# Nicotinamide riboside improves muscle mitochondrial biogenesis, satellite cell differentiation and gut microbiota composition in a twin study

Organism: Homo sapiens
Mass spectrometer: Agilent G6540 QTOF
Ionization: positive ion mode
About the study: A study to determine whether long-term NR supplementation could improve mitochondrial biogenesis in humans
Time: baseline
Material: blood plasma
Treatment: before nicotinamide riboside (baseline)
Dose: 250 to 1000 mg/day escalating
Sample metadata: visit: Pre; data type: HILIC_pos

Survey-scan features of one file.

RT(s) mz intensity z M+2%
93 213.197 4.4e2 - -
93 815.009 4.1e2 - -
93 713.096 4.1e2 - -
93 672.525 4.0e2 - -
93 632.184 3.8e2 - -
93 339.346 1.5e3 - -
93 961.626 9.3e2 1 -
93 242.221 6.6e2 - -
93 60.081 5.7e2 - -
94 226.159 1.2e3 - -
94 409.371 9.2e2 - -
94 245.155 8.0e2 - -
94 985.623 7.6e2 1 -
94 565.566 6.9e2 - -
94 257.221 6.0e2 - -
94 156.113 5.4e2 - -
94 213.142 5.3e2 - -
94 272.232 4.8e2 - -
94 136.049 4.4e2 - -
94 299.140 4.1e2 - -
95 188.070 1.8e3 - -
95 244.190 1.5e3 - -
95 506.263 1.4e3 1 -
95 283.129 6.6e2 - -
95 347.234 5.9e2 - -
95 546.288 5.9e2 - -
95 391.342 5.8e2 - -
95 450.299 5.7e2 - -
95 196.146 5.2e2 - -
95 195.185 5.2e2 - -
95 422.348 4.8e2 - -
95 309.295 3.8e2 - -
95 466.329 3.7e2 - -
95 540.307 3.8e2 - -
96 346.131 5.9e2 - -
96 146.027 5.3e2 - -
96 145.985 5.2e2 - -
96 595.258 5.0e2 - -
96 243.207 4.7e2 - -
96 234.094 4.2e2 - -
96 566.317 3.9e2 - -
96 208.169 3.9e2 - -
96 325.202 3.8e2 - -
97 336.320 7.5e2 - -
97 631.178 4.1e2 - -
97 472.371 3.9e2 - -
97 572.458 3.8e2 - -
97 440.383 4.4e2 - -
98 466.295 2.1e3 - -
98 257.151 1.8e3 - -
98 585.228 8.5e2 - -
98 279.132 7.0e2 - -
98 130.108 9.7e2 - -
98 364.143 6.0e2 - -
98 111.056 4.5e2 - -
99 262.254 5.5e2 - -
100 229.197 6.4e2 - -
100 224.128 4.8e2 - -
100 538.537 4.8e2 - -
100 488.310 4.4e2 - -
100 585.269 5.5e2 - -
100 410.346 5.3e2 - -
100 193.142 5.1e2 - -
101 786.602 8.6e2 - -
101 358.091 8.1e2 - -
101 316.319 4.9e2 - -
101 702.532 4.4e2 - -
101 89.059 3.9e2 - -
101 157.169 3.9e2 - -
101 119.090 3.8e2 - -
101 283.174 3.7e2 - -
101 466.328 1.9e3 1 -
101 336.316 8.5e2 - -
101 162.128 6.0e2 - -
101 155.117 4.7e2 - -
101 199.182 4.6e2 - -
101 319.287 4.2e2 - -
102 237.232 6.1e2 - -
102 157.134 5.8e2 - -
102 363.308 5.8e2 - -
102 372.273 5.5e2 - -
102 346.221 4.7e2 - -
102 214.179 4.0e2 - -
103 143.118 1.8e3 - -
103 267.132 1.4e3 - -
103 302.197 8.1e2 - -
103 88.076 8.0e2 - -
103 351.327 5.8e2 - -
103 90.054 5.0e2 - -
103 289.187 4.3e2 - -
103 150.128 3.9e2 - -
103 548.274 1.9e3 1 -
103 464.313 1.7e3 1 -
103 537.535 1.3e3 - -
103 351.329 6.4e2 - -
103 396.359 4.8e2 - -
103 393.318 4.4e2 - -
103 130.097 3.7e2 - -
104 440.277 1.2e3 1 -
104 282.279 7.7e2 - -
104 132.064 5.5e2 - -
104 454.369 4.2e2 - -
104 243.185 1.7e3 - -
104 528.308 1.5e3 1 -
104 243.688 9.3e2 - -
104 195.146 8.4e2 - -
104 154.073 6.4e2 - -
104 242.220 5.8e2 - -
104 540.248 5.7e2 - -
104 485.362 5.1e2 - -
104 288.228 5.0e2 - -
105 428.337 9.3e2 - -
105 708.499 4.8e2 - -
105 550.292 4.6e2 - -
105 365.346 4.4e2 - -
106 524.276 2.1e3 1 -
106 534.316 1.2e3 1 -
106 462.261 6.1e2 - -
106 156.113 5.3e2 - -
106 133.078 5.1e2 - -
106 210.161 4.9e2 - -
106 181.170 4.1e2 - -
106 364.304 4.0e2 - -
106 160.133 1.4e3 - -
106 201.160 8.4e2 - -
106 283.141 7.8e2 - -
106 333.299 7.0e2 - -
106 90.935 5.6e2 - -
106 710.207 5.0e2 - -
106 347.315 5.0e2 - -
106 183.114 4.9e2 - -
106 385.354 4.5e2 - -
106 382.373 4.3e2 - -
106 398.369 4.0e2 - -
107 166.073 1.2e3 - -
107 239.148 6.3e2 - -
107 111.056 6.2e2 - -
107 363.311 6.0e2 - -
107 243.205 5.0e2 - -
107 565.570 5.0e2 - -
107 675.677 4.9e2 - -
107 283.170 4.8e2 - -
107 410.349 4.8e2 - -
108 504.307 1.7e3 1 -
108 242.225 7.2e2 - -
108 326.200 4.7e2 - -
108 460.281 8.8e2 - -
108 510.317 6.9e2 - -
108 171.149 5.3e2 - -
109 483.325 1.0e3 - -
109 513.339 7.6e2 - -
109 325.201 4.8e2 - -
109 495.326 4.5e2 - -
109 252.209 3.9e2 - -
109 288.290 1.8e3 1 23
109 122.054 1.1e3 - -
109 112.049 8.9e2 - -
109 242.220 6.6e2 - -
109 352.322 4.9e2 - -
109 319.284 4.9e2 - -
110 134.117 1.9e3 - -
110 279.171 5.7e2 - -
111 266.221 6.1e2 - -
111 538.351 9.6e2 - -
111 180.088 5.6e2 - -
111 498.400 4.2e2 - -
111 313.329 4.1e2 - -
111 123.055 3.9e2 - -
112 808.584 5.4e2 - -
112 522.258 5.0e2 - -
112 153.138 4.7e2 - -
112 206.190 4.4e2 - -
112 157.134 7.7e2 - -
112 337.274 7.1e2 - -
112 391.342 6.7e2 - -
112 287.170 5.3e2 - -
112 516.249 5.1e2 - -
112 428.385 5.1e2 - -
112 272.234 4.9e2 - -
112 347.310 3.7e2 - -
113 265.116 7.6e2 - -
114 664.458 1.5e3 - -
114 227.175 1.2e3 - -
114 181.072 7.9e2 - -
114 378.324 7.4e2 - -
114 359.124 5.9e2 - -
114 223.217 5.0e2 - -
114 283.174 4.9e2 - -
114 229.200 4.1e2 - -
114 209.200 3.8e2 - -
114 139.050 5.6e2 - -
114 174.126 3.9e2 - -
114 539.351 3.8e2 - -
114 510.360 3.8e2 - -
115 143.153 8.9e2 - -
115 100.050 7.6e2 - -
115 519.327 7.3e2 - -
115 383.399 6.5e2 - -
115 485.357 5.9e2 - -
115 173.129 5.0e2 - -
